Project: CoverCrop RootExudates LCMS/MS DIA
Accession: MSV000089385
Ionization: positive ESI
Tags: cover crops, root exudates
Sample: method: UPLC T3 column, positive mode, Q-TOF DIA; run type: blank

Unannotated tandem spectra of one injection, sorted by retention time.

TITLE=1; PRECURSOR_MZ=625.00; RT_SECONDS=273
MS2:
84.9601 ... 1.00; 97.9694 ... 0.29; 141.0098 ... 0.23; 201.0469 ... 0.86; 229.1416 ... 0.28; 273.1664 ... 0.33; 279.0941 ... 0.59; 301.0745 ... 0.15;
613.3407 ... 0.77; 614.3444 ... 0.20

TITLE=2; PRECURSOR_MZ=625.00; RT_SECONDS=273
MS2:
58.0649 ... 0.09; 84.9597 ... 1.00; 96.9616 ... 0.08; 97.9692 ... 0.19; 141.0104 ... 0.11; 201.0470 ... 0.33; 229.1414 ... 0.11; 273.1688 ... 0.10;
279.0936 ... 0.23; 613.3436 ... 0.13

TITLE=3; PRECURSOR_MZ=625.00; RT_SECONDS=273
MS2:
84.9599 ... 1.00; 97.9687 ... 0.29; 141.0098 ... 0.34; 201.0470 ... 0.94; 219.0583 ... 0.17; 229.1414 ... 0.31; 273.1668 ... 0.21; 279.0937 ... 0.60;
403.1937 ... 0.18; 613.3399 ... 0.20

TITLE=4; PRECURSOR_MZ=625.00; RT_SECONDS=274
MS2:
84.9600 ... 1.00; 97.9692 ... 0.30; 141.0106 ... 0.42; 201.0469 ... 0.92; 219.0593 ... 0.14; 229.1421 ... 0.27; 273.1677 ... 0.25; 279.0939 ... 0.58;
301.0755 ... 0.16; 403.1939 ... 0.19

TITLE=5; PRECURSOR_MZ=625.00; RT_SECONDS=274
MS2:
84.9599 ... 1.00; 97.9689 ... 0.30; 141.0103 ... 0.38; 201.0464 ... 0.96; 219.0571 ... 0.16; 229.1417 ... 0.30; 273.1678 ... 0.26; 279.0938 ... 0.62;
301.0755 ... 0.17; 403.1928 ... 0.21

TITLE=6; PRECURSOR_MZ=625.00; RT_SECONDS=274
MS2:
84.9602 ... 1.00; 97.9693 ... 0.29; 141.0103 ... 0.31; 201.0463 ... 0.88; 219.0561 ... 0.15; 229.1413 ... 0.21; 273.1671 ... 0.29; 279.0943 ... 0.58;
301.0758 ... 0.14; 403.1948 ... 0.19

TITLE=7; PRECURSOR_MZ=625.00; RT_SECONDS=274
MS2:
84.9601 ... 1.00; 97.9688 ... 0.29; 141.0104 ... 0.29; 201.0468 ... 0.82; 219.0584 ... 0.14; 229.1419 ... 0.21; 273.1673 ... 0.30; 279.0938 ... 0.57;
301.0745 ... 0.16; 403.1933 ... 0.23

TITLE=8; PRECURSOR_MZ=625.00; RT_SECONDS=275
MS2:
84.9599 ... 1.00; 97.9692 ... 0.28; 141.0098 ... 0.19; 201.0466 ... 0.90; 229.1422 ... 0.21; 273.1680 ... 0.35; 279.0936 ... 0.64; 301.0760 ... 0.18;
403.1943 ... 0.23; 434.2857 ... 0.13

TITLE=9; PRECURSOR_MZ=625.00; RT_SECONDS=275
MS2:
84.9597 ... 1.00; 97.9693 ... 0.27; 141.0100 ... 0.18; 201.0465 ... 0.78; 229.1415 ... 0.18; 273.1673 ... 0.28; 279.0942 ... 0.57; 301.0763 ... 0.15;
403.1944 ... 0.36; 434.2838 ... 0.15

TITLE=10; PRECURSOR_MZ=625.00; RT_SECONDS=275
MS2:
84.9603 ... 1.00; 96.9613 ... 0.12; 97.9685 ... 0.24; 201.0470 ... 0.65; 229.1413 ... 0.17; 273.1673 ... 0.23; 279.0938 ... 0.60; 285.1311 ... 0.15;
301.0757 ... 0.18; 403.1940 ... 0.45

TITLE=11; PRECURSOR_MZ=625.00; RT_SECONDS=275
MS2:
84.9600 ... 1.00; 97.9692 ... 0.26; 201.0465 ... 0.69; 229.1411 ... 0.20; 273.1679 ... 0.17; 279.0941 ... 0.58; 285.1309 ... 0.37; 301.0758 ... 0.16;
403.1944 ... 0.56; 434.2852 ... 0.16

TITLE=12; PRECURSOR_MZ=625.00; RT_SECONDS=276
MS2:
84.9599 ... 1.00; 97.9691 ... 0.28; 201.0471 ... 0.59; 229.1413 ... 0.16; 279.0933 ... 0.53; 285.1306 ... 0.67; 301.0739 ... 0.18; 403.1931 ... 0.48;
434.2861 ... 0.15; 521.3306 ... 0.15

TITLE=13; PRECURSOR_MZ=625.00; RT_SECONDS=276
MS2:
55.9343 ... 0.07; 77.0398 ... 0.07; 84.9601 ... 1.00; 96.9621 ... 0.09; 97.9693 ... 0.18; 201.0473 ... 0.22; 279.0943 ... 0.21; 285.1322 ... 0.35;
403.1956 ... 0.12; 434.2862 ... 0.08

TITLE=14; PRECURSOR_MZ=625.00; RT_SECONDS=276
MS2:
84.9599 ... 0.76; 97.9688 ... 0.20; 201.0463 ... 0.42; 229.1416 ... 0.15; 279.0940 ... 0.38; 285.1310 ... 1.00; 286.1356 ... 0.12; 301.0763 ... 0.13;
403.1942 ... 0.17; 434.2862 ... 0.16

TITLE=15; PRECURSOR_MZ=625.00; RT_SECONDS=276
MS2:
84.9602 ... 0.69; 97.9688 ... 0.18; 201.0464 ... 0.36; 229.1421 ... 0.15; 279.0940 ... 0.33; 285.1319 ... 1.00; 286.1350 ... 0.14; 301.0769 ... 0.12;
434.2857 ... 0.15; 521.3314 ... 0.10

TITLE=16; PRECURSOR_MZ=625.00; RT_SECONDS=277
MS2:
84.9598 ... 0.53; 97.9685 ... 0.14; 201.0472 ... 0.33; 229.1415 ... 0.13; 279.0945 ... 0.30; 285.1312 ... 1.00; 286.1348 ... 0.13; 434.2862 ... 0.21;
434.7879 ... 0.11; 521.3309 ... 0.10

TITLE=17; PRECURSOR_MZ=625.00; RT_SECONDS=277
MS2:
58.0658 ... 0.09; 84.9600 ... 1.00; 96.9612 ... 0.10; 97.9694 ... 0.17; 201.0470 ... 0.18; 229.1411 ... 0.11; 279.0949 ... 0.17; 285.1315 ... 0.75;
434.2868 ... 0.16; 434.7863 ... 0.09

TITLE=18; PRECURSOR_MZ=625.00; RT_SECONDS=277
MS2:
84.9600 ... 0.42; 97.9686 ... 0.11; 201.0468 ... 0.27; 229.1422 ... 0.12; 279.0935 ... 0.25; 285.1312 ... 1.00; 286.1346 ... 0.13; 434.2856 ... 0.22;
434.7869 ... 0.11; 521.3311 ... 0.13

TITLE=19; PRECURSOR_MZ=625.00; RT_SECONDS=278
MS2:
84.9600 ... 0.39; 97.9688 ... 0.09; 201.0466 ... 0.23; 229.1414 ... 0.11; 279.0938 ... 0.21; 285.1313 ... 1.00; 286.1350 ... 0.13; 434.2855 ... 0.17;
434.7896 ... 0.08; 521.3308 ... 0.17

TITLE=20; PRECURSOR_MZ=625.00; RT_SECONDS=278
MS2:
84.9598 ... 0.32; 97.9683 ... 0.08; 201.0466 ... 0.18; 229.1418 ... 0.09; 279.0938 ... 0.15; 285.1312 ... 1.00; 286.1351 ... 0.13; 434.2863 ... 0.13;
434.7877 ... 0.07; 521.3306 ... 0.16

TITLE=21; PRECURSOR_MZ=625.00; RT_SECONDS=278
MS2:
84.9601 ... 0.36; 97.9688 ... 0.08; 201.0464 ... 0.20; 229.1409 ... 0.08; 279.0936 ... 0.17; 285.1308 ... 1.00; 286.1341 ... 0.12; 329.1575 ... 0.07;
434.2826 ... 0.09; 521.3314 ... 0.19

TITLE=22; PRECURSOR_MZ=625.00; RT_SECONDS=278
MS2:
84.9598 ... 0.38; 97.9689 ... 0.10; 201.0466 ... 0.22; 229.1420 ... 0.09; 279.0931 ... 0.21; 285.1312 ... 1.00; 286.1353 ... 0.10; 301.0774 ... 0.08;
329.1577 ... 0.09; 521.3301 ... 0.15

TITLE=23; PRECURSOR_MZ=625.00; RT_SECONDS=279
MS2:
84.9600 ... 0.59; 97.9693 ... 0.17; 201.0467 ... 0.30; 229.1418 ... 0.12; 279.0939 ... 0.30; 285.1313 ... 1.00; 286.1351 ... 0.12; 301.0744 ... 0.08;
329.1575 ... 0.14; 521.3317 ... 0.15

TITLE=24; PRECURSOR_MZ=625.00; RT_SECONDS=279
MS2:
84.9599 ... 1.00; 96.9603 ... 0.13; 97.9693 ... 0.25; 201.0463 ... 0.48; 229.1420 ... 0.20; 279.0935 ... 0.56; 285.1311 ... 0.94; 301.0757 ... 0.17;
329.1573 ... 0.30; 521.3318 ... 0.16

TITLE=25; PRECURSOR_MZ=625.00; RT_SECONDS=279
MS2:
84.9600 ... 1.00; 96.9610 ... 0.12; 97.9689 ... 0.24; 140.0693 ... 0.12; 201.0469 ... 0.46; 229.1420 ... 0.20; 279.0941 ... 0.51; 285.1315 ... 0.45;
301.0759 ... 0.14; 329.1577 ... 0.37

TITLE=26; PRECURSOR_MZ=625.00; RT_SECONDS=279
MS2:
84.9598 ... 1.00; 97.9685 ... 0.29; 201.0461 ... 0.55; 229.1407 ... 0.20; 267.1579 ... 0.16; 279.0933 ... 0.55; 285.1302 ... 0.26; 301.0762 ... 0.19;
329.1576 ... 0.52; 469.2766 ... 0.20

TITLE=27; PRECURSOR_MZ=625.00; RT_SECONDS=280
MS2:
84.9599 ... 1.00; 96.9619 ... 0.15; 97.9686 ... 0.26; 201.0469 ... 0.48; 229.1412 ... 0.16; 267.1566 ... 0.16; 279.0936 ... 0.47; 301.0754 ... 0.15;
329.1574 ... 0.48; 469.2771 ... 0.30

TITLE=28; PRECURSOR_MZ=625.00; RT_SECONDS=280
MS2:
84.9599 ... 1.00; 96.9624 ... 0.15; 97.9689 ... 0.27; 201.0470 ... 0.52; 229.1424 ... 0.15; 267.1576 ... 0.15; 279.0932 ... 0.50; 301.0754 ... 0.14;
329.1570 ... 0.36; 469.2781 ... 0.46

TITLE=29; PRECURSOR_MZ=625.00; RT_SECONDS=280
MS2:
84.9599 ... 1.00; 97.9686 ... 0.27; 140.0683 ... 0.12; 201.0466 ... 0.60; 267.1560 ... 0.13; 279.0938 ... 0.58; 301.0759 ... 0.18; 329.1589 ... 0.27;
469.2767 ... 0.74; 470.2817 ... 0.15

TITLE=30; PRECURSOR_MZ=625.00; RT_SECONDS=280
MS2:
84.9599 ... 1.00; 97.9693 ... 0.24; 201.0469 ... 0.52; 229.1425 ... 0.13; 279.0940 ... 0.54; 301.0757 ... 0.18; 329.1589 ... 0.12; 386.2166 ... 0.11;
469.2769 ... 0.99; 470.2811 ... 0.23

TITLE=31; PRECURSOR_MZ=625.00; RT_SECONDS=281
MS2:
84.9601 ... 0.80; 96.9622 ... 0.11; 97.9697 ... 0.20; 140.0672 ... 0.09; 201.0465 ... 0.37; 279.0938 ... 0.40; 301.0761 ... 0.15; 361.1828 ... 0.09;
469.2771 ... 1.00; 470.2823 ... 0.24

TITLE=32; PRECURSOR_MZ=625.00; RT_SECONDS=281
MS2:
84.9599 ... 0.62; 96.9611 ... 0.08; 97.9688 ... 0.16; 98.9625 ... 0.07; 201.0466 ... 0.37; 279.0935 ... 0.37; 301.0760 ... 0.11; 386.2136 ... 0.07;
469.2768 ... 1.00; 470.2802 ... 0.19

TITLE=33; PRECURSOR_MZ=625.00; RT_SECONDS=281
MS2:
84.9601 ... 0.60; 96.9614 ... 0.07; 97.9695 ... 0.14; 140.0688 ... 0.07; 201.0465 ... 0.28; 279.0945 ... 0.30; 301.0763 ... 0.10; 386.2160 ... 0.08;
469.2769 ... 1.00; 470.2805 ... 0.21

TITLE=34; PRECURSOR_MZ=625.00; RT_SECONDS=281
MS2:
84.9601 ... 0.56; 96.9616 ... 0.07; 97.9684 ... 0.12; 140.0692 ... 0.06; 201.0466 ... 0.25; 279.0941 ... 0.31; 301.0741 ... 0.07; 386.2140 ... 0.10;
469.2767 ... 1.00; 470.2801 ... 0.21

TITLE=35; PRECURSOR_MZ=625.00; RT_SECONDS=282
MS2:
84.9600 ... 0.51; 96.9612 ... 0.06; 97.9688 ... 0.11; 140.0692 ... 0.06; 201.0468 ... 0.21; 279.0934 ... 0.25; 301.0760 ... 0.09; 386.2143 ... 0.11;
469.2775 ... 1.00; 470.2803 ... 0.22

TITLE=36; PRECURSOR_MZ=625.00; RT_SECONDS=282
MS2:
84.9602 ... 0.38; 96.9612 ... 0.05; 97.9694 ... 0.09; 140.0691 ... 0.05; 201.0471 ... 0.20; 279.0943 ... 0.21; 301.0757 ... 0.06; 386.2143 ... 0.09;
469.2773 ... 1.00; 470.2810 ... 0.24

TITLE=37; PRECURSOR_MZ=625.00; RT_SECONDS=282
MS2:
84.9598 ... 0.27; 97.9692 ... 0.07; 201.0467 ... 0.11; 279.0937 ... 0.14; 301.0763 ... 0.05; 386.2143 ... 0.04; 451.2658 ... 0.04; 469.2771 ... 1.00;
470.2806 ... 0.24; 471.2837 ... 0.04

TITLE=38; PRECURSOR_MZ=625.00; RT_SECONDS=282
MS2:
84.9599 ... 0.17; 96.9621 ... 0.03; 97.9693 ... 0.05; 201.0465 ... 0.09; 279.0939 ... 0.09; 301.0763 ... 0.03; 451.2668 ... 0.04; 469.2772 ... 1.00;
470.2798 ... 0.23; 471.2835 ... 0.03

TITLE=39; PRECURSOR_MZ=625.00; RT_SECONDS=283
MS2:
84.9603 ... 0.14; 96.9622 ... 0.02; 97.9696 ... 0.03; 201.0469 ... 0.08; 279.0934 ... 0.08; 301.0751 ... 0.03; 451.2649 ... 0.04; 469.2766 ... 1.00;
470.2798 ... 0.23; 471.2829 ... 0.03

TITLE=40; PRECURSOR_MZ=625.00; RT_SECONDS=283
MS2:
84.9603 ... 0.16; 96.9618 ... 0.02; 97.9691 ... 0.04; 201.0464 ... 0.08; 279.0942 ... 0.08; 301.0750 ... 0.02; 451.2658 ... 0.04; 469.2766 ... 1.00;
470.2793 ... 0.21; 471.2827 ... 0.03

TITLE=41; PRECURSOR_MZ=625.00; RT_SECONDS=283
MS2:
84.9599 ... 0.18; 97.9683 ... 0.06; 201.0468 ... 0.10; 279.0929 ... 0.12; 301.0770 ... 0.04; 451.2671 ... 0.04; 469.2766 ... 1.00; 470.2795 ... 0.23;
471.2828 ... 0.03; 521.3303 ... 0.03

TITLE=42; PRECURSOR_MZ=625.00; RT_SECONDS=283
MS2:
84.9601 ... 0.29; 96.9619 ... 0.04; 97.9688 ... 0.07; 140.0686 ... 0.03; 201.0466 ... 0.16; 279.0935 ... 0.16; 301.0748 ... 0.05; 469.2764 ... 1.00;
470.2806 ... 0.23; 521.3325 ... 0.06

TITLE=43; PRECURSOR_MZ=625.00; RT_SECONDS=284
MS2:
84.9601 ... 0.48; 96.9620 ... 0.06; 97.9695 ... 0.14; 140.0681 ... 0.06; 201.0475 ... 0.29; 279.0938 ... 0.29; 301.0755 ... 0.08; 469.2772 ... 1.00;
470.2813 ... 0.20; 521.3326 ... 0.09

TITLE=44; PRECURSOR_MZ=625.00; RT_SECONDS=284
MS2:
84.9600 ... 1.00; 96.9622 ... 0.13; 97.9690 ... 0.23; 140.0681 ... 0.10; 201.0470 ... 0.50; 279.0933 ... 0.52; 301.0759 ... 0.13; 469.2774 ... 0.95;
470.2802 ... 0.16; 521.3309 ... 0.20

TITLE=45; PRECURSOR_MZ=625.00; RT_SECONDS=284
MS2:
84.9600 ... 1.00; 96.9619 ... 0.13; 97.9691 ... 0.28; 98.9623 ... 0.12; 140.0686 ... 0.12; 201.0472 ... 0.52; 279.0935 ... 0.57; 301.0753 ... 0.18;
469.2760 ... 0.48; 521.3321 ... 0.31

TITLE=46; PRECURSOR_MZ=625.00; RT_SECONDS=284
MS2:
84.9597 ... 1.00; 97.9686 ... 0.28; 100.0757 ... 0.11; 140.0685 ... 0.11; 201.0461 ... 0.51; 279.0927 ... 0.53; 301.0751 ... 0.18; 469.2749 ... 0.19;
521.3303 ... 0.39; 522.3313 ... 0.11

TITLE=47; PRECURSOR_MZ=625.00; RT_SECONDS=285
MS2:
84.9598 ... 1.00; 96.9612 ... 0.12; 97.9689 ... 0.26; 201.0471 ... 0.53; 279.0934 ... 0.57; 280.0964 ... 0.09; 301.0744 ... 0.13; 447.2198 ... 0.13;
521.3304 ... 0.54; 522.3319 ... 0.14

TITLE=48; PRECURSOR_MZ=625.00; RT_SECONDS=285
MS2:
84.9600 ... 1.00; 96.9609 ... 0.11; 97.9693 ... 0.25; 140.0689 ... 0.12; 201.0464 ... 0.69; 279.0934 ... 0.66; 280.0977 ... 0.12; 301.0771 ... 0.20;
447.2216 ... 0.12; 521.3319 ... 0.46

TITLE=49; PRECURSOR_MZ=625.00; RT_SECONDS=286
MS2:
84.9599 ... 1.00; 96.9621 ... 0.16; 97.9690 ... 0.27; 140.0681 ... 0.10; 201.0471 ... 0.48; 279.0944 ... 0.56; 280.0987 ... 0.11; 301.0764 ... 0.17;
447.2213 ... 0.18; 521.3313 ... 0.26

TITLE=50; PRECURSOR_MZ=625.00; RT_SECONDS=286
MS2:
84.9600 ... 1.00; 96.9615 ... 0.13; 97.9688 ... 0.25; 140.0688 ... 0.12; 201.0466 ... 0.51; 229.1415 ... 0.11; 279.0946 ... 0.58; 301.0757 ... 0.17;
447.2213 ... 0.22; 521.3318 ... 0.16

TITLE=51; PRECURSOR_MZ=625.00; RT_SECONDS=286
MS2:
84.9603 ... 1.00; 96.9614 ... 0.12; 97.9692 ... 0.25; 140.0692 ... 0.13; 201.0471 ... 0.51; 229.1422 ... 0.10; 279.0943 ... 0.57; 301.0753 ... 0.16;
345.2158 ... 0.12; 447.2219 ... 0.23

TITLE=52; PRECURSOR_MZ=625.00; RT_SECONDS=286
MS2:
84.9600 ... 1.00; 97.9697 ... 0.27; 140.0689 ... 0.12; 201.0470 ... 0.54; 265.1536 ... 0.14; 279.0943 ... 0.56; 301.0764 ... 0.19; 350.2430 ... 0.13;
447.2219 ... 0.30; 463.3248 ... 0.14

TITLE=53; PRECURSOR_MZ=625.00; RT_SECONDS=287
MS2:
84.9601 ... 1.00; 96.9614 ... 0.15; 97.9697 ... 0.29; 140.0697 ... 0.13; 201.0469 ... 0.56; 265.1511 ... 0.13; 279.0937 ... 0.61; 301.0765 ... 0.19;
447.2209 ... 0.35; 463.3265 ... 0.17

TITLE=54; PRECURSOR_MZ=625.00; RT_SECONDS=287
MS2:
84.9597 ... 1.00; 96.9622 ... 0.13; 97.9691 ... 0.26; 116.9766 ... 0.10; 140.0693 ... 0.11; 201.0465 ... 0.58; 279.0930 ... 0.61; 301.0760 ... 0.14;
447.2206 ... 0.29; 463.3271 ... 0.14

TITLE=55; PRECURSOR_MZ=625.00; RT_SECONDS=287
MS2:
84.9600 ... 1.00; 97.9693 ... 0.25; 98.9632 ... 0.10; 140.0685 ... 0.10; 201.0461 ... 0.45; 229.1405 ... 0.09; 265.1490 ... 0.11; 279.0941 ... 0.56;
301.0754 ... 0.17; 447.2203 ... 0.15

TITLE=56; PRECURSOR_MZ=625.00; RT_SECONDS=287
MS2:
84.9597 ... 1.00; 96.9603 ... 0.10; 97.9698 ... 0.24; 100.0766 ... 0.09; 201.0473 ... 0.52; 279.0940 ... 0.53; 280.0974 ... 0.11; 301.0756 ... 0.15;
362.1912 ... 0.09; 447.2211 ... 0.10

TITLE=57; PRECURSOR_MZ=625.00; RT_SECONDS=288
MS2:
84.9601 ... 1.00; 96.9613 ... 0.09; 97.9695 ... 0.24; 100.0768 ... 0.09; 140.0693 ... 0.11; 201.0465 ... 0.50; 279.0939 ... 0.55; 301.0772 ... 0.16;
335.2302 ... 0.09; 362.1909 ... 0.09

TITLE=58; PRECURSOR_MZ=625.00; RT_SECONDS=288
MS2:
84.9599 ... 1.00; 91.0552 ... 0.11; 96.9614 ... 0.15; 97.9696 ... 0.25; 140.0679 ... 0.11; 201.0464 ... 0.57; 229.1435 ... 0.10; 279.0939 ... 0.58;
301.0751 ... 0.15; 362.1912 ... 0.14

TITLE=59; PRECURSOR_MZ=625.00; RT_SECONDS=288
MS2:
84.9599 ... 1.00; 96.9613 ... 0.13; 97.9692 ... 0.24; 100.0757 ... 0.10; 140.0695 ... 0.12; 201.0465 ... 0.49; 279.0938 ... 0.52; 301.0771 ... 0.16;
362.1899 ... 0.14; 562.3954 ... 0.10

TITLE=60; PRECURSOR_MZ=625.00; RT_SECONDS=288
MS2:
84.9601 ... 1.00; 96.9609 ... 0.11; 97.9693 ... 0.29; 100.0765 ... 0.12; 201.0472 ... 0.57; 229.1427 ... 0.10; 279.0936 ... 0.61; 301.0764 ... 0.21;
362.1918 ... 0.18; 562.3945 ... 0.13

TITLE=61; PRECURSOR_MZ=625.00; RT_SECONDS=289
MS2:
84.9600 ... 1.00; 96.9613 ... 0.10; 97.9691 ... 0.21; 100.0771 ... 0.11; 140.0676 ... 0.11; 201.0476 ... 0.52; 279.0946 ... 0.53; 301.0774 ... 0.17;
362.1897 ... 0.11; 562.3943 ... 0.14

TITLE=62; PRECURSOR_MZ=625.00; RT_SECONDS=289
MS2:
84.9602 ... 1.00; 96.9621 ... 0.14; 97.9694 ... 0.28; 98.9614 ... 0.10; 100.0763 ... 0.11; 140.0696 ... 0.13; 201.0471 ... 0.67; 279.0945 ... 0.65;
301.0757 ... 0.19; 562.3951 ... 0.16

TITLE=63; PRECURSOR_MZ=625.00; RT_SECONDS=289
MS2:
84.9601 ... 1.00; 96.9612 ... 0.11; 97.9690 ... 0.24; 140.0692 ... 0.10; 201.0470 ... 0.55; 257.1368 ... 0.09; 279.0940 ... 0.53; 280.0971 ... 0.09;
301.0767 ... 0.19; 562.3970 ... 0.11

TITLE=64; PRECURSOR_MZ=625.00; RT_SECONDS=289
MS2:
84.9600 ... 1.00; 96.9614 ... 0.12; 97.9691 ... 0.26; 98.9635 ... 0.12; 100.0762 ... 0.10; 140.0692 ... 0.10; 201.0464 ... 0.44; 229.1428 ... 0.10;
279.0941 ... 0.56; 301.0761 ... 0.18

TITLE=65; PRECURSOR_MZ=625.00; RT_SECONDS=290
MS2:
84.9601 ... 1.00; 96.9620 ... 0.13; 97.9686 ... 0.27; 100.0773 ... 0.11; 201.0473 ... 0.55; 257.1362 ... 0.10; 279.0938 ... 0.61; 280.0975 ... 0.11;
301.0758 ... 0.19; 373.1846 ... 0.10

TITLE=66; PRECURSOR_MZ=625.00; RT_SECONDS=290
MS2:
84.9602 ... 1.00; 96.9622 ... 0.11; 97.9691 ... 0.23; 140.0678 ... 0.10; 183.0365 ... 0.18; 201.0467 ... 0.53; 257.1362 ... 0.12; 279.0941 ... 0.59;
301.0755 ... 0.15; 373.1833 ... 0.17

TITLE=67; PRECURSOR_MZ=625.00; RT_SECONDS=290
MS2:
84.9599 ... 1.00; 96.9607 ... 0.12; 97.9695 ... 0.31; 140.0689 ... 0.12; 183.0365 ... 0.22; 201.0472 ... 0.48; 257.1375 ... 0.13; 279.0941 ... 0.57;
301.0768 ... 0.19; 373.1833 ... 0.31

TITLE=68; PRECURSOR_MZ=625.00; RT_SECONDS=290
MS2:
84.9601 ... 1.00; 96.9619 ... 0.12; 97.9691 ... 0.27; 183.0368 ... 0.24; 185.0521 ... 0.13; 201.0467 ... 0.38; 257.1354 ... 0.11; 279.0938 ... 0.48;
301.0745 ... 0.11; 373.1835 ... 0.52

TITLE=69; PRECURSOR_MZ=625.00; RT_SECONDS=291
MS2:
84.9599 ... 1.00; 96.9618 ... 0.14; 97.9686 ... 0.29; 140.0699 ... 0.16; 183.0359 ... 0.33; 185.0511 ... 0.17; 201.0473 ... 0.59; 279.0941 ... 0.56;
301.0778 ... 0.20; 373.1835 ... 0.87

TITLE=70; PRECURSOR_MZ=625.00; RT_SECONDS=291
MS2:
84.9601 ... 0.94; 97.9691 ... 0.27; 140.0700 ... 0.15; 183.0366 ... 0.35; 185.0518 ... 0.22; 201.0470 ... 0.52; 203.0624 ... 0.16; 279.0942 ... 0.55;
301.0764 ... 0.19; 373.1837 ... 1.00

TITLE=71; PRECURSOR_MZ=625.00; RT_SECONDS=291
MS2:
84.9602 ... 0.90; 97.9696 ... 0.19; 183.0364 ... 0.40; 185.0509 ... 0.22; 201.0475 ... 0.48; 203.0627 ... 0.13; 279.0943 ... 0.46; 301.0770 ... 0.14;
373.1839 ... 1.00; 374.1880 ... 0.15

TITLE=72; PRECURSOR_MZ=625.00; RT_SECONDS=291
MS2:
84.9602 ... 0.78; 97.9692 ... 0.19; 183.0358 ... 0.36; 185.0516 ... 0.21; 201.0474 ... 0.43; 203.0632 ... 0.16; 279.0944 ... 0.42; 301.0760 ... 0.13;
373.1838 ... 1.00; 374.1865 ... 0.13

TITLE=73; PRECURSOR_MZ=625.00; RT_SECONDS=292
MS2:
84.9602 ... 0.60; 97.9692 ... 0.15; 183.0362 ... 0.24; 185.0517 ... 0.15; 201.0475 ... 0.31; 203.0639 ... 0.10; 279.0948 ... 0.33; 329.1584 ... 0.14;
373.1842 ... 1.00; 374.1877 ... 0.15

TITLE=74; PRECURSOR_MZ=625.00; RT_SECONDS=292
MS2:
84.9599 ... 0.45; 97.9687 ... 0.11; 183.0365 ... 0.15; 185.0507 ... 0.07; 201.0471 ... 0.24; 279.0938 ... 0.24; 301.0773 ... 0.08; 329.1577 ... 0.25;
373.1837 ... 1.00; 374.1879 ... 0.15

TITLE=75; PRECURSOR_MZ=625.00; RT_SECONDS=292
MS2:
77.0397 ... 0.06; 84.9601 ... 0.42; 97.9691 ... 0.11; 183.0376 ... 0.09; 201.0461 ... 0.19; 279.0939 ... 0.23; 329.1572 ... 0.37; 373.1836 ... 1.00;
374.1873 ... 0.16; 430.2429 ... 0.07

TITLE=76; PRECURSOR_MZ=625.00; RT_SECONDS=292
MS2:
84.9603 ... 0.39; 97.9692 ... 0.10; 140.0680 ... 0.05; 201.0472 ... 0.19; 279.0943 ... 0.20; 301.0766 ... 0.06; 329.1580 ... 0.47; 373.1840 ... 1.00;
374.1877 ... 0.15; 430.2436 ... 0.07

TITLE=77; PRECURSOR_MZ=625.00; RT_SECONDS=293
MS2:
84.9598 ... 0.40; 97.9688 ... 0.11; 201.0475 ... 0.22; 279.0940 ... 0.23; 301.0766 ... 0.08; 329.1577 ... 0.68; 330.1627 ... 0.09; 373.1845 ... 1.00;
374.1884 ... 0.14; 430.2438 ... 0.10

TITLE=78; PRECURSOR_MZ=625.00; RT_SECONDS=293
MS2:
84.9600 ... 0.49; 97.9696 ... 0.15; 105.0338 ... 0.09; 201.0472 ... 0.31; 279.0943 ... 0.29; 329.1578 ... 1.00; 330.1621 ... 0.13; 373.1843 ... 0.86;
374.1872 ... 0.12; 430.2435 ... 0.09

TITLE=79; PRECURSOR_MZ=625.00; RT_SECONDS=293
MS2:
77.0387 ... 0.07; 84.9601 ... 0.45; 97.9694 ... 0.12; 105.0336 ... 0.10; 201.0465 ... 0.21; 279.0938 ... 0.25; 301.0772 ... 0.07; 329.1573 ... 1.00;
330.1613 ... 0.12; 373.1831 ... 0.39

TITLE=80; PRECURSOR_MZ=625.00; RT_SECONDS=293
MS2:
77.0388 ... 0.06; 84.9600 ... 0.36; 97.9682 ... 0.08; 105.0351 ... 0.09; 113.0602 ... 0.06; 201.0471 ... 0.19; 279.0941 ... 0.21; 329.1578 ... 1.00;
330.1627 ... 0.14; 373.1837 ... 0.18

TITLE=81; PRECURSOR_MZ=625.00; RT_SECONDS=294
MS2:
84.9600 ... 0.33; 97.9692 ... 0.08; 105.0340 ... 0.06; 113.0602 ... 0.05; 201.0470 ... 0.18; 233.0789 ... 0.06; 279.0941 ... 0.17; 329.1577 ... 1.00;
330.1606 ... 0.12; 373.1844 ... 0.06

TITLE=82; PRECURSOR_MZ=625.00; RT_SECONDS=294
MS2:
77.0393 ... 0.05; 84.9600 ... 0.32; 97.9698 ... 0.09; 105.0342 ... 0.06; 113.0603 ... 0.06; 201.0474 ... 0.14; 279.0949 ... 0.15; 301.0767 ... 0.05;
329.1578 ... 1.00; 330.1615 ... 0.13

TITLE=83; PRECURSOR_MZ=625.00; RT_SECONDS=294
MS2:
84.9600 ... 0.37; 97.9691 ... 0.09; 98.9626 ... 0.05; 113.0604 ... 0.06; 201.0468 ... 0.19; 279.0944 ... 0.19; 301.0763 ... 0.06; 329.1577 ... 1.00;
330.1615 ... 0.13; 413.2155 ... 0.05

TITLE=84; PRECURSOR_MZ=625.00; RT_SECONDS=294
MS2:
84.9603 ... 0.49; 97.9692 ... 0.11; 201.0472 ... 0.23; 279.0945 ... 0.25; 301.0764 ... 0.08; 329.1578 ... 1.00; 330.1619 ... 0.12; 371.2054 ... 0.09;
413.2141 ... 0.07; 459.2229 ... 0.10

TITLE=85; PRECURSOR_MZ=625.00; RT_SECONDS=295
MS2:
84.9602 ... 0.73; 97.9699 ... 0.19; 201.0472 ... 0.42; 279.0945 ... 0.46; 301.0765 ... 0.14; 329.1580 ... 1.00; 330.1621 ... 0.13; 371.2051 ... 0.19;
413.2144 ... 0.15; 459.2198 ... 0.24

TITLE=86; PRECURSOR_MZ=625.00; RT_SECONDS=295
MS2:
84.9603 ... 1.00; 97.9689 ... 0.26; 201.0476 ... 0.54; 279.0940 ... 0.53; 301.0770 ... 0.15; 329.1577 ... 0.72; 371.2037 ... 0.28; 384.2031 ... 0.17;
413.2156 ... 0.26; 459.2201 ... 0.33

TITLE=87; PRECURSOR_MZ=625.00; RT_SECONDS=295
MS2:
84.9602 ... 1.00; 97.9698 ... 0.24; 201.0467 ... 0.49; 279.0939 ... 0.51; 301.0759 ... 0.14; 329.1589 ... 0.30; 371.2048 ... 0.24; 384.2033 ... 0.24;
413.2155 ... 0.20; 459.2215 ... 0.30

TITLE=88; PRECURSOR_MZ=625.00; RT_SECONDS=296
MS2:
84.9597 ... 1.00; 97.9689 ... 0.24; 201.0471 ... 0.48; 211.0649 ... 0.14; 279.0946 ... 0.51; 301.0758 ... 0.16; 329.1576 ... 0.14; 384.2052 ... 0.27;
413.2159 ... 0.17; 459.2202 ... 0.20

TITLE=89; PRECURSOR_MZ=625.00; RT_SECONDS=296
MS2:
84.9603 ... 1.00; 97.9695 ... 0.22; 201.0474 ... 0.49; 211.0651 ... 0.13; 279.0939 ... 0.55; 280.0987 ... 0.11; 301.0768 ... 0.19; 384.2042 ... 0.22;
459.2208 ... 0.16; 547.3724 ... 0.11

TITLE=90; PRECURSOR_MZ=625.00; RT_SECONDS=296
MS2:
84.9601 ... 1.00; 96.9623 ... 0.13; 97.9693 ... 0.26; 201.0468 ... 0.55; 211.0642 ... 0.13; 279.0935 ... 0.61; 301.0763 ... 0.19; 384.2043 ... 0.15;
491.2484 ... 0.13; 547.3687 ... 0.16

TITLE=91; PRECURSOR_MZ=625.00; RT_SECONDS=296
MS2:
84.9601 ... 1.00; 96.9619 ... 0.13; 97.9690 ... 0.28; 201.0476 ... 0.59; 211.0644 ... 0.13; 279.0944 ... 0.62; 301.0760 ... 0.21; 491.2468 ... 0.14;
547.3715 ... 0.18; 547.8727 ... 0.13

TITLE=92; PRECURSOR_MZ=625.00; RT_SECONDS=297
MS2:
84.9600 ... 1.00; 96.9613 ... 0.13; 97.9692 ... 0.27; 140.0688 ... 0.12; 201.0473 ... 0.53; 211.0642 ... 0.12; 279.0941 ... 0.51; 301.0764 ... 0.16;
547.3707 ... 0.23; 547.8714 ... 0.11

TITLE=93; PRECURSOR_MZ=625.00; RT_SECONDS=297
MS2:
84.9600 ... 1.00; 96.9615 ... 0.11; 97.9688 ... 0.27; 140.0678 ... 0.11; 201.0468 ... 0.56; 229.1412 ... 0.12; 279.0945 ... 0.58; 301.0763 ... 0.19;
547.3709 ... 0.19; 547.8687 ... 0.12

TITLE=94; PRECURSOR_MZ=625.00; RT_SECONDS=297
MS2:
84.9602 ... 1.00; 96.9615 ... 0.12; 97.9693 ... 0.26; 140.0685 ... 0.11; 201.0473 ... 0.53; 229.1415 ... 0.12; 279.0947 ... 0.55; 301.0774 ... 0.17;
547.3704 ... 0.24; 547.8723 ... 0.14

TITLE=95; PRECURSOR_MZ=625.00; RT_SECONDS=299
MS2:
84.9599 ... 1.00; 96.9614 ... 0.13; 97.9692 ... 0.23; 201.0468 ... 0.52; 229.1425 ... 0.13; 279.0939 ... 0.62; 280.0987 ... 0.11; 301.0760 ... 0.17;
547.3710 ... 0.27; 547.8720 ... 0.22

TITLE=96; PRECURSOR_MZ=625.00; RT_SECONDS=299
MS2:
84.9602 ... 1.00; 96.9620 ... 0.14; 97.9692 ... 0.23; 98.9625 ... 0.12; 201.0470 ... 0.49; 279.0941 ... 0.54; 301.0749 ... 0.15; 491.3182 ... 0.14;
547.3699 ... 0.17; 547.8704 ... 0.13

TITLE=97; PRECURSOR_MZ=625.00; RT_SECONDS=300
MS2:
84.9599 ... 1.00; 96.9621 ... 0.13; 97.9692 ... 0.28; 140.0682 ... 0.13; 201.0466 ... 0.60; 279.0938 ... 0.58; 301.0784 ... 0.18; 387.1623 ... 0.13;
491.3199 ... 0.14; 547.3698 ... 0.13

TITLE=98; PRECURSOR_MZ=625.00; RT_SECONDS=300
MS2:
72.0448 ... 0.11; 84.9601 ... 1.00; 96.9617 ... 0.12; 97.9690 ... 0.26; 140.0690 ... 0.11; 201.0473 ... 0.52; 279.0941 ... 0.49; 301.0750 ... 0.15;
387.1627 ... 0.14; 491.3193 ... 0.16

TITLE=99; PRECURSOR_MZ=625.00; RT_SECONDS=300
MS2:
72.0451 ... 0.14; 84.9602 ... 1.00; 96.9622 ... 0.12; 97.9688 ... 0.24; 98.9626 ... 0.10; 201.0467 ... 0.47; 279.0938 ... 0.49; 301.0773 ... 0.17;
387.1650 ... 0.11; 491.3188 ... 0.16

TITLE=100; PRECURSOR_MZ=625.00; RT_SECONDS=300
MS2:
72.0447 ... 0.11; 84.9598 ... 1.00; 96.9620 ... 0.12; 97.9692 ... 0.24; 201.0466 ... 0.56; 229.1427 ... 0.10; 279.0937 ... 0.55; 280.0977 ... 0.11;
301.0748 ... 0.16; 491.3203 ... 0.16

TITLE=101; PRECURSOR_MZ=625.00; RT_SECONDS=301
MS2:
84.9600 ... 1.00; 96.9623 ... 0.14; 97.9690 ... 0.25; 140.0681 ... 0.14; 201.0472 ... 0.60; 279.0944 ... 0.69; 301.0766 ... 0.23; 406.2171 ... 0.12;
417.2114 ... 0.11; 491.3189 ... 0.21

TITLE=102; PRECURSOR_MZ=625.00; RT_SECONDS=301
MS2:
84.9600 ... 1.00; 97.9692 ... 0.24; 201.0476 ... 0.49; 279.0944 ... 0.54; 280.0982 ... 0.11; 301.0753 ... 0.16; 406.2179 ... 0.14; 417.2109 ... 0.16;
491.3199 ... 0.24; 491.8223 ... 0.15

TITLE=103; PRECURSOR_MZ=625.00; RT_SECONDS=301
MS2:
84.9601 ... 1.00; 97.9687 ... 0.23; 201.0471 ... 0.54; 279.0946 ... 0.57; 301.0764 ... 0.17; 406.2172 ... 0.14; 417.2104 ... 0.34; 491.3186 ... 0.32;
491.8215 ... 0.18; 576.4102 ... 0.12

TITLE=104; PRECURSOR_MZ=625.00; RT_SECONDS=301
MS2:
84.9599 ... 1.00; 96.9615 ... 0.12; 97.9685 ... 0.20; 201.0468 ... 0.45; 279.0949 ... 0.49; 406.2177 ... 0.19; 417.2095 ... 0.54; 491.3204 ... 0.41;
491.8220 ... 0.21; 576.4111 ... 0.12

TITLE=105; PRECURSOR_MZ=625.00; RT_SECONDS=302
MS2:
84.9602 ... 1.00; 97.9689 ... 0.23; 201.0476 ... 0.50; 279.0935 ... 0.51; 301.0759 ... 0.18; 406.2179 ... 0.25; 417.2107 ... 0.81; 418.2147 ... 0.16;
491.3203 ... 0.51; 491.8231 ... 0.30

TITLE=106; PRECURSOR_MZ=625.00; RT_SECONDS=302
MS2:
84.9601 ... 0.84; 97.9695 ... 0.23; 201.0473 ... 0.51; 279.0948 ... 0.53; 301.0756 ... 0.14; 406.2165 ... 0.24; 417.2104 ... 1.00; 418.2160 ... 0.16;
491.3208 ... 0.49; 491.8208 ... 0.23

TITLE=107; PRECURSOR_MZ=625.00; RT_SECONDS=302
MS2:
84.9601 ... 0.70; 97.9691 ... 0.15; 201.0474 ... 0.39; 279.0940 ... 0.44; 301.0763 ... 0.15; 406.2179 ... 0.27; 417.2100 ... 1.00; 418.2141 ... 0.15;
491.3204 ... 0.35; 491.8223 ... 0.17

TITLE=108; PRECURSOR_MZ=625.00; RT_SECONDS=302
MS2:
84.9601 ... 0.64; 97.9695 ... 0.14; 201.0470 ... 0.32; 279.0938 ... 0.35; 301.0762 ... 0.11; 406.2169 ... 0.20; 417.2097 ... 1.00; 418.2126 ... 0.16;
491.3210 ... 0.24; 491.8220 ... 0.11

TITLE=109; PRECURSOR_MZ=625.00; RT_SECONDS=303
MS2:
84.9603 ... 0.46; 97.9696 ... 0.13; 201.0474 ... 0.26; 279.0943 ... 0.28; 301.0760 ... 0.08; 359.2039 ... 0.07; 406.2183 ... 0.13; 417.2103 ... 1.00;
418.2145 ... 0.16; 491.3207 ... 0.11

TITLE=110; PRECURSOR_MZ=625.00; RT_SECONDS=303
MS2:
84.9599 ... 0.38; 97.9688 ... 0.10; 201.0472 ... 0.19; 201.1121 ... 0.07; 279.0939 ... 0.23; 301.0767 ... 0.08; 406.2180 ... 0.06; 417.2100 ... 1.00;
418.2140 ... 0.18; 491.3184 ... 0.06

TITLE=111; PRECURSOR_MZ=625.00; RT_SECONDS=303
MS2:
84.9601 ... 0.31; 97.9693 ... 0.09; 201.0474 ... 0.18; 201.1135 ... 0.07; 279.0942 ... 0.21; 301.0756 ... 0.07; 359.2060 ... 0.04; 413.2103 ... 0.04;
417.2104 ... 1.00; 418.2137 ... 0.18

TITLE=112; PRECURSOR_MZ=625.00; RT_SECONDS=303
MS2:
84.9598 ... 0.31; 97.9695 ... 0.08; 100.0763 ... 0.04; 201.0469 ... 0.17; 201.1139 ... 0.06; 279.0950 ... 0.20; 301.0764 ... 0.06; 417.2100 ... 1.00;
418.2138 ... 0.17; 459.2202 ... 0.04

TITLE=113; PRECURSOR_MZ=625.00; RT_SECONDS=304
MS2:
84.9601 ... 0.41; 96.9618 ... 0.05; 97.9695 ... 0.10; 201.0469 ... 0.19; 201.1131 ... 0.07; 279.0946 ... 0.21; 301.0756 ... 0.07; 417.2103 ... 1.00;
418.2139 ... 0.16; 503.2465 ... 0.05

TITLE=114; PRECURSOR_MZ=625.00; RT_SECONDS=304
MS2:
84.9603 ... 0.65; 97.9692 ... 0.15; 140.0693 ... 0.07; 201.0478 ... 0.36; 279.0941 ... 0.36; 301.0778 ... 0.11; 417.2102 ... 1.00; 418.2129 ... 0.15;
459.2216 ... 0.09; 503.2480 ... 0.09

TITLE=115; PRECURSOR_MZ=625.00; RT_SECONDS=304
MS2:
84.9604 ... 1.00; 97.9690 ... 0.26; 201.0473 ... 0.61; 279.0945 ... 0.57; 301.0754 ... 0.16; 371.2040 ... 0.17; 417.2107 ... 0.97; 418.2145 ... 0.16;
459.2209 ... 0.19; 503.2473 ... 0.21

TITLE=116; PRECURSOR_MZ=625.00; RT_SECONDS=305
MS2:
84.9602 ... 1.00; 97.9695 ... 0.26; 201.0471 ... 0.54; 279.0950 ... 0.62; 301.0778 ... 0.16; 371.2060 ... 0.20; 415.2305 ... 0.16; 417.2107 ... 0.49;
459.2210 ... 0.22; 503.2473 ... 0.27

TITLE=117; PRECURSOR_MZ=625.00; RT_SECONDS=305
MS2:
84.9602 ... 1.00; 97.9690 ... 0.27; 201.0468 ... 0.48; 279.0945 ... 0.52; 301.0775 ... 0.17; 371.2063 ... 0.22; 415.2302 ... 0.20; 417.2129 ... 0.23;
459.2216 ... 0.28; 503.2478 ... 0.35

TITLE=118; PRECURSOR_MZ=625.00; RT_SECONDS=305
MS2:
84.9604 ... 1.00; 97.9695 ... 0.29; 201.0480 ... 0.62; 279.0945 ... 0.61; 301.0769 ... 0.20; 371.2044 ... 0.22; 415.2315 ... 0.26; 457.2432 ... 0.15;
459.2212 ... 0.25; 503.2473 ... 0.47
